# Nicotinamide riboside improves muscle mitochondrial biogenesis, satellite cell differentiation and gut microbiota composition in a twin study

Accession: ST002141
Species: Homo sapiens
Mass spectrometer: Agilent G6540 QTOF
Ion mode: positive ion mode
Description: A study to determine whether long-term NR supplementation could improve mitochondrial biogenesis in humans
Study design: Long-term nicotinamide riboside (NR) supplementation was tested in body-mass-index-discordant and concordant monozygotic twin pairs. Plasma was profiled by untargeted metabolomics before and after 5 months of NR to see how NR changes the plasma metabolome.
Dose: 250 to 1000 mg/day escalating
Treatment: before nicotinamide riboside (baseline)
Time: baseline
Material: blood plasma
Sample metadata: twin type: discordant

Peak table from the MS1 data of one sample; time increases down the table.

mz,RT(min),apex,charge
169.087,11.81,5.3e2,-
240.197,11.81,4.9e2,-
272.259,11.81,4.5e2,-
196.126,11.81,3.8e2,-
396.335,11.82,5.5e2,-
547.397,11.82,5.5e2,-
245.194,11.83,8.0e2,-
601.471,11.83,6.9e2,-
372.346,11.83,6.6e2,-
201.102,11.83,5.5e2,-
256.176,11.83,5.3e2,-
167.154,11.83,4.7e2,-
454.374,11.83,4.6e2,-
170.153,11.83,4.4e2,-
484.408,11.83,4.2e2,-
352.322,11.84,5.8e2,-
171.150,11.84,5.7e2,-
208.170,11.85,7.3e2,-
200.200,11.85,4.0e2,-
111.055,11.86,6.1e2,-
341.132,11.86,5.0e2,-
429.336,11.86,4.8e2,-
356.077,11.86,4.7e2,-
225.157,11.86,4.7e2,-
379.323,11.86,4.1e2,-
786.206,11.86,4.0e2,-
100.112,11.86,3.8e2,-
319.285,11.87,6.8e2,-
171.101,11.87,5.1e2,-
252.207,11.87,4.3e2,-
228.133,11.87,4.0e2,-
716.546,11.87,3.8e2,-
347.313,11.88,6.6e2,-
508.545,11.88,4.1e2,-
208.136,11.88,4.0e2,-
153.140,11.89,5.3e2,-
228.139,11.89,3.9e2,-
391.288,11.90,7.6e2,-
200.165,11.90,7.5e2,-
89.060,11.90,4.4e2,-
396.330,11.90,3.9e2,-
396.359,11.93,7.1e2,-
311.184,11.93,6.5e2,-
111.091,11.93,5.9e2,-
213.143,11.93,5.3e2,-
369.346,11.93,5.1e2,-
211.139,11.93,4.7e2,-
349.296,11.93,4.3e2,-
174.955,11.93,4.1e2,-
383.397,11.94,4.3e2,-
164.143,11.95,7.3e2,-
708.511,11.95,5.7e2,-
125.070,11.95,5.6e2,-
406.202,11.95,5.2e2,-
133.104,11.95,5.1e2,-
364.143,11.96,4.7e2,-
306.277,11.96,4.7e2,-
408.331,11.96,4.6e2,-
142.122,11.97,7.1e2,-
732.546,11.97,5.5e2,-
155.069,11.97,4.2e2,-
367.377,11.97,4.2e2,-
312.157,11.98,6.8e2,-
197.128,11.98,6.4e2,-
124.039,11.98,6.1e2,-
244.264,11.98,5.1e2,-
199.182,11.98,5.1e2,-
169.131,11.98,4.7e2,-
410.354,11.98,4.0e2,-
107.069,11.99,5.9e2,-
126.110,11.99,5.1e2,-
746.563,11.99,4.7e2,-
272.258,11.99,4.6e2,-
193.157,11.99,4.5e2,-
508.544,11.99,4.4e2,-
356.316,11.99,4.4e2,-
144.137,11.99,4.3e2,-
372.345,12.00,5.7e2,-
234.098,12.00,5.4e2,-
255.203,12.00,4.9e2,-
255.159,12.00,4.1e2,-
319.287,12.01,6.1e2,-
188.127,12.01,5.2e2,-
582.477,12.01,4.2e2,-
572.451,12.01,4.0e2,-
541.450,12.02,7.5e2,-
364.308,12.02,7.3e2,-
563.470,12.02,5.7e2,-
251.184,12.02,4.8e2,-
290.286,12.03,5.2e2,-
288.253,12.03,4.1e2,-
145.078,12.04,5.2e2,-
408.333,12.05,5.9e2,-
514.415,12.05,5.5e2,-
167.118,12.05,5.4e2,-
116.070,12.05,4.3e2,-
172.098,12.05,4.2e2,-
210.158,12.06,5.5e2,-
369.347,12.06,4.9e2,-
496.341,12.06,4.8e2,-
184.144,12.06,4.4e2,-
197.126,12.06,4.0e2,-
250.179,12.06,4.0e2,-
213.120,12.06,3.8e2,-
297.243,12.07,5.6e2,-
174.127,12.07,4.7e2,-
202.180,12.07,4.6e2,-
193.159,12.07,4.1e2,-
410.343,12.07,3.8e2,-
454.376,12.08,6.7e2,-
419.320,12.08,6.3e2,-
453.348,12.08,4.0e2,-
227.173,12.09,1.7e3,-
251.182,12.09,6.3e2,-
230.174,12.09,6.1e2,-
74.096,12.09,5.9e2,-
256.226,12.09,5.2e2,-
170.126,12.10,4.8e2,-
138.103,12.10,4.7e2,-
123.055,12.10,4.2e2,-
343.297,12.10,4.0e2,-
325.200,12.11,7.6e2,-
365.344,12.11,7.5e2,-
680.513,12.11,3.8e2,-
309.300,12.12,6.5e2,-
213.146,12.12,6.0e2,-
629.503,12.12,5.3e2,-
453.341,12.12,4.0e2,-
209.163,12.13,6.2e2,-
344.228,12.13,5.8e2,-
133.077,12.13,5.7e2,-
297.246,12.13,5.4e2,-
547.395,12.13,4.3e2,-
182.135,12.13,3.9e2,-
498.403,12.14,5.9e2,-
341.360,12.14,4.5e2,-
121.087,12.14,4.5e2,-
252.121,12.15,5.4e2,-
115.086,12.15,4.9e2,-
208.135,12.15,4.7e2,-
141.102,12.16,5.6e2,-
283.176,12.16,5.3e2,-
227.211,12.16,5.2e2,-
394.165,12.16,4.6e2,-
325.205,12.16,4.1e2,-
110.060,12.16,4.1e2,-
484.409,12.17,5.4e2,-
226.122,12.17,4.3e2,-
422.347,12.18,6.5e2,-
300.205,12.18,5.0e2,-
356.316,12.18,3.9e2,-
429.338,12.19,4.5e2,-
675.676,12.20,7.4e2,-
676.680,12.20,5.3e2,-
240.199,12.20,4.8e2,-
83.060,12.20,4.0e2,-
251.186,12.21,7.4e2,-
528.435,12.21,5.4e2,-
224.127,12.21,4.4e2,-
209.200,12.21,4.0e2,-
181.169,12.22,6.6e2,-
211.144,12.22,5.0e2,-
172.168,12.22,4.7e2,-
711.207,12.22,4.5e2,-
125.070,12.22,4.3e2,-
318.027,12.22,4.0e2,-
396.336,12.22,4.0e2,-
228.229,12.23,4.9e2,-
402.359,12.23,4.3e2,-
227.171,12.24,1.8e3,-
454.371,12.24,6.6e2,-
280.241,12.24,4.9e2,-
227.174,12.25,1.9e3,-
131.082,12.25,5.0e2,-
266.223,12.26,9.6e2,-
344.230,12.26,5.0e2,-
199.180,12.27,5.6e2,-
300.290,12.27,5.1e2,-
252.206,12.27,4.3e2,-
216.198,12.27,4.2e2,-
172.134,12.27,3.9e2,-
213.141,12.28,9.1e2,-
440.384,12.28,5.8e2,-
210.159,12.28,5.3e2,-
616.486,12.28,4.7e2,-
201.104,12.28,4.0e2,-
226.121,12.29,5.9e2,-
454.378,12.29,5.2e2,-
59.060,12.29,4.4e2,-
238.189,12.29,4.2e2,-
350.291,12.30,6.4e2,-
337.323,12.31,7.6e2,-
211.171,12.31,6.5e2,-
198.185,12.31,5.1e2,-
297.240,12.31,4.9e2,-
256.171,12.31,4.9e2,-
165.110,12.31,4.4e2,-
309.227,12.31,4.2e2,-
208.135,12.31,4.1e2,-
167.153,12.32,6.9e2,-
452.356,12.32,4.1e2,-
394.315,12.34,5.2e2,-
272.257,12.34,4.7e2,-
167.118,12.35,4.1e2,-
203.066,12.36,7.5e2,-
312.161,12.36,5.4e2,-
406.202,12.36,4.1e2,-
182.137,12.37,5.1e2,-
144.137,12.37,5.0e2,-
174.954,12.37,4.5e2,-
243.207,12.38,7.6e2,-
349.298,12.38,5.5e2,-
225.124,12.38,4.5e2,-
224.176,12.38,4.2e2,-
372.346,12.39,5.6e2,-
453.343,12.39,5.3e2,-
659.519,12.39,4.7e2,-
708.503,12.39,4.4e2,-
498.399,12.39,4.4e2,-
311.186,12.39,4.3e2,-
283.179,12.40,5.3e2,-
227.212,12.40,4.2e2,-
128.118,12.41,4.4e2,-
209.166,12.43,7.5e2,-
398.371,12.43,4.3e2,-
142.123,12.44,4.4e2,-
211.172,12.45,3.9e2,-
